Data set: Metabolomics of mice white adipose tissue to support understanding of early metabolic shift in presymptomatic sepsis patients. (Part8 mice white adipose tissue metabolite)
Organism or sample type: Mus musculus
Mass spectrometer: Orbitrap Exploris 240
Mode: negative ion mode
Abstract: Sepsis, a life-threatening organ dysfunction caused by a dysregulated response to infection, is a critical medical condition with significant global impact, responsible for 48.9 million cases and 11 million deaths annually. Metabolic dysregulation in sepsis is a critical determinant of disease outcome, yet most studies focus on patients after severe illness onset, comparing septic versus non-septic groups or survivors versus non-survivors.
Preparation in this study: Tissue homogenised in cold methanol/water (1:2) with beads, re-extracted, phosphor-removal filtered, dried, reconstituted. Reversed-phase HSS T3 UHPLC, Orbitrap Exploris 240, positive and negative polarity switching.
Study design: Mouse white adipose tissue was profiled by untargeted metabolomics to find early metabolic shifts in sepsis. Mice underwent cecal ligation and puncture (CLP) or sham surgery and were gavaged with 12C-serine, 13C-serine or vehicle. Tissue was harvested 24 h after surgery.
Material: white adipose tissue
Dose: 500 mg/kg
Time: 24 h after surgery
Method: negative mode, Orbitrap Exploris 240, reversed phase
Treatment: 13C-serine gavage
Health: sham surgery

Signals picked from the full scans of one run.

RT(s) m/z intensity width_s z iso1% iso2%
444 236.096 3.2e5 3 - - -
444 255.062 1.0e5 3 - - -
444 371.255 6.2e4 3 - - -
444 385.961 4.0e5 3 1 22 -
444 671.436 3.0e5 3 1 37 -
444 241.039 2.9e5 3 - - -
444 739.423 2.2e5 3 1 33 -
444 661.407 2.1e5 3 - - -
444 224.027 1.7e5 3 - - -
444 688.427 1.6e5 3 - - -
444 225.025 1.2e5 3 - - -
444 375.933 1.0e5 3 - - -
444 241.073 7.8e4 3 - - -
444 357.966 5.7e4 2 - - -
445 287.198 2.8e5 3 - - -
445 185.082 1.5e5 4 - - -
446 599.274 7.3e4 3 - - -
446 521.258 5.5e4 3 - - -
446 177.997 5.5e4 3 - - -
446 210.077 7.3e4 3 - - -
448 415.954 3.8e5 3 1 28 19
448 301.023 3.1e5 4 1 14 -
448 353.014 1.1e5 5 - - -
448 405.925 7.8e4 4 - - -
448 380.033 7.3e4 3 - - -
448 355.010 7.3e4 3 - - -
448 317.037 5.6e4 3 - - -
449 386.230 6.0e4 3 - - -
450 165.979 2.0e5 3 - - -
450 159.103 7.1e4 3 - - -
450 317.154 6.7e4 3 - - -
450 351.138 1.7e5 3 - - -
450 397.144 5.9e4 3 - - -
450 261.098 5.2e4 7 - - -
451 241.039 1.6e5 3 - - -
451 287.045 1.2e5 3 - - -
451 385.961 9.3e4 3 - - -
451 168.103 6.1e4 3 - - -
452 185.118 1.1e5 3 - - -
452 269.086 9.0e4 3 - - -
453 188.951 1.5e5 2 - - -
453 190.949 9.3e4 3 - - -
453 294.065 8.1e4 4 - - -
454 228.161 3.3e5 3 - - -
454 429.970 7.1e4 8 - - -
454 102.934 6.5e4 8 - - -
455 417.213 9.0e4 3 - - -
456 250.976 3.0e5 3 - - -
456 134.987 1.6e5 3 - - -
456 345.155 1.2e5 3 - - -
456 152.035 9.2e4 3 - - -
456 287.150 7.7e4 3 - - -
456 461.960 6.2e4 3 - - -
457 159.103 7.9e4 3 - - -
457 102.933 6.0e4 6 - - -
458 309.101 3.3e5 3 1 13 -
459 221.082 9.5e4 3 - - -
459 399.977 6.4e4 9 - - -
460 384.861 7.5e4 75 - - -
460 443.968 7.4e4 4 - - -
460 299.198 3.3e5 3 - - -
460 475.975 9.2e4 5 - - -
461 215.129 4.0e5 3 1 12 -
461 431.229 2.1e5 3 1 16 -
461 413.191 6.6e4 3 - - -
462 373.045 2.3e5 5 1 30 16
462 489.973 1.8e5 7 1 39 25
462 329.085 1.6e5 3 - - -
462 505.049 1.3e5 5 1 32 -
462 415.234 7.2e4 3 - - -
462 187.134 6.2e4 4 - - -
463 283.101 7.8e4 3 - - -
464 387.099 2.0e5 3 - - -
464 199.134 1.6e5 3 - - -
464 173.118 1.1e5 3 - - -
464 403.945 4.0e5 3 1 22 47
464 298.047 2.6e5 3 - - -
464 299.044 1.8e5 3 - - -
464 281.027 1.5e5 3 - - -
464 315.058 1.4e5 3 - - -
464 429.051 1.3e5 3 - - -
464 223.028 1.2e5 3 - - -
464 426.952 1.1e5 3 - - -
464 411.979 9.7e4 3 - - -
464 185.118 6.6e4 3 - - -
464 271.192 6.5e4 3 - - -
464 102.933 5.4e4 6 - - -
465 610.810 5.1e4 17 - - -
466 426.968 1.3e5 2 - - -
466 384.161 1.2e5 28 - - -
466 416.207 1.1e5 3 - - -
466 133.906 7.8e4 14 - - -
466 348.220 6.6e4 3 - - -
466 327.164 5.1e4 3 - - -
467 253.145 1.2e5 3 - - -
467 316.875 8.3e4 78 - - -
468 459.980 3.0e5 3 - - -
468 421.227 9.4e4 34 - - -
468 462.878 1.1e5 84 - - -
468 193.087 1.0e5 3 - - -
470 371.958 3.1e5 3 - - -
470 355.029 3.0e5 3 - - -
470 363.925 2.5e5 3 1 23 79
470 370.003 2.4e5 3 1 30 -
470 447.981 2.2e5 3 - - -
470 484.915 2.2e5 3 - - -
470 427.989 2.1e5 3 - - -
470 400.972 1.9e5 3 - - -
470 377.947 1.8e5 3 - - -
470 386.931 1.4e5 3 - - -
470 433.965 1.3e5 3 - - -
470 321.982 1.2e5 3 - - -
470 594.217 1.1e5 3 - - -
470 484.790 9.3e4 66 - - -
470 223.028 9.1e4 5 - - -
470 676.797 8.6e4 43 - - -
470 622.248 8.2e4 3 - - -
470 584.188 5.2e4 3 - - -
470 362.941 5.1e4 72 - - -
470 239.060 1.2e5 3 - - -
470 102.934 7.5e4 6 - - -
470 530.867 6.7e4 53 - - -
471 534.781 6.0e4 58 - - -
472 229.145 1.1e5 3 - - -
472 98.939 8.9e4 6 - - -
472 241.914 5.4e4 10 - - -
472 171.947 5.1e4 24 - - -
472 447.134 8.5e4 3 - - -
472 219.951 7.4e4 18 - - -
473 476.776 2.0e5 81 1 16 -
473 503.989 9.3e4 7 - - -
474 686.752 1.1e5 47 - - -
474 315.182 9.6e4 3 - - -
474 473.836 8.1e4 74 - - -
475 488.238 3.5e5 3 1 26 -
475 459.980 1.3e5 3 - - -
475 420.251 1.2e5 3 - - -
475 437.241 9.8e4 3 - - -
475 443.949 3.7e5 3 - - -
475 433.920 1.4e5 3 - - -
475 445.946 5.8e4 3 - - -
477 175.962 5.2e4 23 - - -
478 428.070 2.3e5 3 1 17 -
478 438.099 2.0e5 3 - - -
478 418.041 1.1e5 2 - - -
478 407.169 9.9e4 3 - - -
478 239.067 9.6e4 5 - - -
478 517.986 5.5e4 5 - - -
479 180.067 5.9e4 3 - - -
479 316.948 9.2e4 82 - - -
479 219.951 6.9e4 6 - - -
479 191.932 6.0e4 21 - - -
480 474.835 1.4e5 81 - - -
480 435.206 9.1e4 4 - - -
481 173.926 3.7e5 70 - - -
481 239.129 3.1e5 3 - - -
481 331.249 2.8e5 3 - - -
481 142.914 1.9e5 58 - - -
481 130.936 9.7e4 15 - - -
481 99.926 8.8e4 39 - - -
481 195.139 8.7e4 3 - - -
481 223.901 8.1e4 16 - - -
481 102.933 6.7e4 4 - - -
482 473.996 3.0e5 7 1 26 15
482 463.967 9.3e4 7 - - -
482 194.924 6.3e4 75 - - -
482 465.965 5.2e4 7 - - -
483 421.956 2.0e5 3 - - -
483 401.993 2.0e5 3 - - -
483 416.009 1.8e5 3 - - -
483 328.904 8.5e4 75 - - -
483 243.160 1.7e5 3 - - -
483 608.809 1.4e5 75 - - -
483 602.793 1.2e5 61 - - -
483 409.930 8.7e4 3 - - -
483 194.082 6.9e4 5 - - -
483 391.964 6.7e4 3 - - -
483 411.881 6.6e4 43 - - -
483 318.798 5.2e4 58 - - -
483 484.834 5.1e4 66 - - -
485 601.323 9.3e4 3 - - -
485 589.762 5.9e4 45 - - -
485 526.851 5.2e4 59 - - -
486 618.764 2.3e5 79 - - -
486 404.846 1.7e5 76 - - -
486 660.168 1.3e5 3 - - -
486 487.994 1.2e5 5 - - -
486 466.816 9.5e4 23 - - -
487 299.150 3.9e5 3 - - -
487 380.015 3.6e5 3 - - -
487 362.049 1.9e5 3 - - -
487 334.010 1.7e5 3 - - -
487 344.038 1.7e5 3 - - -
487 479.926 1.4e5 3 - - -
487 489.955 1.4e5 3 - - -
487 444.073 1.3e5 3 - - -
487 382.012 1.1e5 3 - - -
487 434.044 8.6e4 3 - - -
487 346.054 3.2e5 4 1 17 -
487 336.026 2.4e5 4 - - -
487 227.165 1.4e5 3 - - -
487 338.022 1.0e5 3 - - -
487 371.901 9.0e4 44 - - -
487 102.934 7.8e4 5 - - -
487 394.085 6.8e4 3 - - -
488 443.949 2.0e5 3 - - -
488 433.920 1.0e5 3 - - -
489 326.830 3.5e5 72 - - -
489 411.305 1.9e5 3 - - -
489 457.311 1.3e5 3 - - -
489 219.951 7.8e4 9 - - -
489 406.847 6.8e4 66 - - -
489 754.740 6.1e4 74 - - -
489 216.883 7.5e4 45 - - -
489 622.761 6.1e4 69 - - -
490 189.858 7.6e4 65 - - -
491 122.894 8.5e4 57 - - -
491 190.888 6.2e4 18 - - -
491 327.906 5.1e4 62 - - -
491 148.879 3.4e5 57 - - -
491 253.919 1.8e5 56 - - -
491 186.904 9.4e4 42 - - -
491 163.897 8.8e4 6 - - -
491 529.802 8.6e4 28 - - -
491 209.834 8.4e4 38 - - -
491 223.901 7.7e4 9 - - -
491 134.895 7.7e4 7 - - -
491 212.911 7.4e4 20 - - -
491 209.923 6.8e4 26 - - -
491 200.859 5.8e4 4 - - -
491 193.857 5.4e4 50 - - -
491 147.947 5.2e4 60 - - -
492 338.859 3.0e5 82 - - -
492 252.916 1.5e5 56 - - -
492 620.764 1.2e5 76 - - -
492 542.822 1.1e5 75 - - -
492 219.950 9.2e4 10 - - -
492 148.919 6.4e4 78 - - -
492 402.867 5.3e4 37 - - -
493 494.790 9.6e4 69 - - -
493 102.933 8.0e4 7 - - -
493 554.720 7.7e4 71 - - -
493 456.861 1.3e5 67 - - -
493 471.837 7.0e4 64 - - -
493 622.707 6.4e4 9 - - -
494 194.082 3.0e5 3 - - -
494 190.933 5.4e4 17 - - -
495 223.901 1.1e5 12 - - -
495 478.777 7.8e4 39 - - -
495 125.899 7.7e4 55 - - -
495 204.018 7.5e4 18 - - -
495 440.886 7.0e4 57 - - -
495 453.787 6.2e4 37 - - -
495 155.897 5.6e4 60 - - -
495 375.843 5.5e4 65 - - -
495 508.874 5.3e4 47 - - -
496 245.887 9.1e4 51 - - -
496 556.764 6.2e4 41 - - -
496 121.904 6.1e4 16 - - -
496 209.919 5.1e4 13 - - -
496 456.006 3.5e5 3 - - -
496 525.989 2.1e5 3 - - -
496 444.022 1.7e5 3 1 33 -
496 437.943 1.2e5 3 - - -
496 445.977 1.1e5 3 - - -
496 451.967 1.0e5 3 - - -
496 521.999 9.4e4 3 - - -
496 462.805 9.4e4 80 - - -
496 502.009 7.8e4 3 - - -
496 474.991 6.6e4 3 - - -
496 172.894 5.2e4 37 - - -
497 193.877 2.6e5 62 - - -
497 540.822 2.5e5 80 - - -
497 183.848 2.3e5 61 - - -
497 429.048 1.3e5 3 - - -
497 439.940 9.5e4 3 - - -
497 226.966 8.4e4 83 - - -
497 668.236 6.5e4 3 - - -
497 598.854 5.7e4 37 - - -
497 393.894 5.5e4 51 - - -
497 206.855 5.2e4 21 - - -
498 422.231 1.8e5 3 - - -
498 470.838 9.4e4 70 - - -
498 257.176 5.4e4 3 - - -
499 670.780 7.2e4 26 - - -
499 604.793 5.1e4 18 - - -
500 443.831 1.2e5 76 - - -
500 238.858 5.1e4 50 - - -
500 149.887 2.1e5 65 - - -
500 150.876 1.3e5 43 - - -
500 304.908 1.1e5 80 - - -
500 378.918 1.1e5 52 - - -
500 187.861 1.0e5 66 - - -
500 174.908 8.2e4 47 - - -
500 222.950 7.4e4 39 - - -
501 205.014 6.7e4 57 - - -
501 216.864 6.6e4 52 - - -
501 325.833 6.6e4 43 - - -
501 207.968 5.3e4 55 - - -
502 248.904 3.0e5 57 - - -
502 129.867 1.6e5 51 - - -
502 133.907 1.5e5 55 - - -
502 91.912 1.5e5 36 - - -
502 230.843 1.0e5 41 - - -
502 219.950 8.3e4 24 - - -
502 207.931 5.3e4 28 - - -
502 165.933 5.1e4 38 - - -
503 236.929 1.2e5 57 - - -
503 275.906 8.9e4 35 - - -
503 102.934 7.7e4 11 - - -
503 517.968 6.3e4 3 - - -
504 328.827 1.4e5 70 - - -
504 195.874 1.1e5 37 - - -
504 327.831 5.5e4 55 - - -
504 178.911 5.5e4 49 - - -
505 343.260 3.0e5 3 1 18 -
505 522.284 1.1e5 3 - - -
505 223.901 9.2e4 7 - - -
506 205.840 2.6e5 43 - - -
506 169.925 2.6e5 57 - - -
506 85.947 2.3e5 57 - - -
506 328.213 1.9e5 3 - - -
506 283.856 5.5e4 34 - - -
506 176.909 1.0e5 49 - - -
507 316.801 7.4e4 65 - - -
507 102.934 6.8e4 4 - - -
507 485.069 5.1e4 3 - - -
508 271.893 8.3e4 61 - - -
508 299.234 7.7e4 3 - - -
508 476.831 5.9e4 61 - - -
508 523.774 5.3e4 58 - - -
508 161.894 5.1e4 52 - - -
509 396.891 9.9e4 43 - - -
509 114.918 9.2e4 51 - - -
509 601.762 7.5e4 72 - - -
510 243.890 2.0e5 57 - - -
510 182.897 1.8e5 76 - - -
510 387.287 1.2e5 3 - - -
510 129.976 9.9e4 84 - - -
510 146.931 5.5e4 30 - - -
510 223.901 1.1e5 9 - - -
510 151.884 8.7e4 36 - - -
510 324.835 5.2e4 36 - - -
511 201.889 3.9e5 56 - - -
511 333.136 2.5e5 3 - - -
511 507.939 2.0e5 3 1 33 52
511 350.125 1.7e5 4 - - -
511 228.846 1.4e5 47 - - -
511 521.774 1.3e5 60 - - -
511 401.123 1.3e5 3 - - -
511 229.874 1.1e5 57 - - -
511 792.690 1.0e5 65 - - -
511 173.909 8.1e4 55 - - -
511 615.041 6.1e4 3 - - -
511 479.066 6.0e4 3 - - -
511 465.787 5.9e4 57 - - -
511 199.887 5.9e4 62 - - -
512 213.915 4.0e5 57 - - -
512 101.941 2.6e5 69 - - -
512 123.902 2.4e5 57 - - -
512 279.905 1.9e5 51 - - -
512 119.908 1.8e5 22 - - -
512 238.937 1.1e5 30 - - -
512 161.850 1.1e5 48 - - -
512 293.885 8.8e4 22 - - -
512 281.902 7.1e4 48 - - -
512 488.829 7.0e4 39 - - -
512 511.793 6.8e4 14 - - -
512 184.856 5.4e4 36 - - -
512 724.703 5.3e4 21 - - -
512 163.847 1.1e5 38 - - -
512 247.902 7.9e4 49 - - -
512 102.934 7.2e4 6 - - -
512 242.887 7.1e4 29 - - -
512 207.976 5.7e4 57 - - -
513 192.993 4.0e5 58 - - -
513 307.856 3.1e5 65 - - -
513 178.978 1.7e5 58 - - -
513 159.897 1.4e5 43 - - -
513 339.807 5.5e4 35 - - -
514 158.908 1.9e5 56 - - -
514 239.903 1.1e5 57 - - -
514 271.929 8.5e4 65 - - -
514 656.715 7.5e4 18 - - -
514 170.910 7.3e4 49 - - -
514 197.890 1.7e5 62 - - -
514 226.892 1.7e5 41 - - -
514 312.851 9.0e4 60 - - -
514 131.952 8.5e4 57 - - -
514 297.827 8.3e4 60 - - -
514 292.869 6.6e4 51 - - -
514 593.796 6.4e4 7 - - -
514 136.902 6.0e4 49 - - -
514 310.857 5.9e4 32 - - -
514 486.787 5.7e4 15 - - -
515 365.140 2.0e5 5 - - -
515 226.900 8.5e4 38 - - -
515 433.128 7.7e4 7 - - -
515 382.131 7.1e4 5 - - -
515 228.908 6.3e4 28 - - -
